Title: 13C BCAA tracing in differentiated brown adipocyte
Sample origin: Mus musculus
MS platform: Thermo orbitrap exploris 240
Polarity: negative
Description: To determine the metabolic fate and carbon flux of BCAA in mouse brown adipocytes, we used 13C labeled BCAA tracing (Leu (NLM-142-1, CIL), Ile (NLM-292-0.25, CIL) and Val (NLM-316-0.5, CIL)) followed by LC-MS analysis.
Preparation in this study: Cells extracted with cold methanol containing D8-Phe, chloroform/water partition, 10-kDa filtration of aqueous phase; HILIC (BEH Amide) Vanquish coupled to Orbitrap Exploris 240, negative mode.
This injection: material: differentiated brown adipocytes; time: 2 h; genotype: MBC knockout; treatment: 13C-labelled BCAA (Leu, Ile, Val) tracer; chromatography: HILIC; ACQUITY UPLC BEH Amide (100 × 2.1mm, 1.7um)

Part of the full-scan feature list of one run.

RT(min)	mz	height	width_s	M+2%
1.34	255.0643	1.2e5	7	-
1.34	267.1295	9.8e4	9	-
1.34	159.0664	9.5e4	13	-
1.34	222.9532	8.6e4	8	-
1.34	394.9229	8.3e4	13	-
1.34	171.1390	6.9e4	7	-
1.34	305.8764	6.7e4	38	-
1.34	271.0462	6.7e4	5	-
1.34	118.0048	6.1e4	19	-
1.35	163.0611	4.2e5	8	-
1.35	106.0776	3.3e5	11	-
1.35	131.0625	2.4e5	10	-
1.35	231.0638	1.5e5	10	-
1.35	361.2436	9.5e4	6	-
1.35	211.0588	9.1e4	10	-
1.35	183.0662	9.1e4	15	-
1.35	348.0098	8.6e4	10	-
1.35	340.1181	8.1e4	5	-
1.35	209.0087	7.9e4	9	-
1.35	123.9752	6.8e4	25	-
1.35	287.9450	6.7e4	10	-
1.35	414.9077	6.7e4	13	-
1.35	232.9791	6.5e4	6	-
1.35	129.0194	6.5e4	6	-
1.35	338.9854	6.2e4	8	-
1.37	299.1446	2.9e5	7	-
1.37	297.1289	2.4e5	4	-
1.37	200.0021	1.7e5	7	-
1.37	232.9249	1.5e5	9	-
1.37	354.0231	1.1e5	10	-
1.37	431.9941	1.1e5	9	-
1.37	121.9996	1.0e5	28	-
1.37	175.0361	9.1e4	7	-
1.37	227.2019	8.5e4	24	-
1.37	165.0419	6.5e4	19	-
1.37	287.0734	6.2e4	5	-
1.38	223.0205	9.7e4	13	-
1.38	218.0495	7.6e4	9	-
1.38	284.9707	7.0e4	6	-
1.38	282.9950	6.9e4	5	-
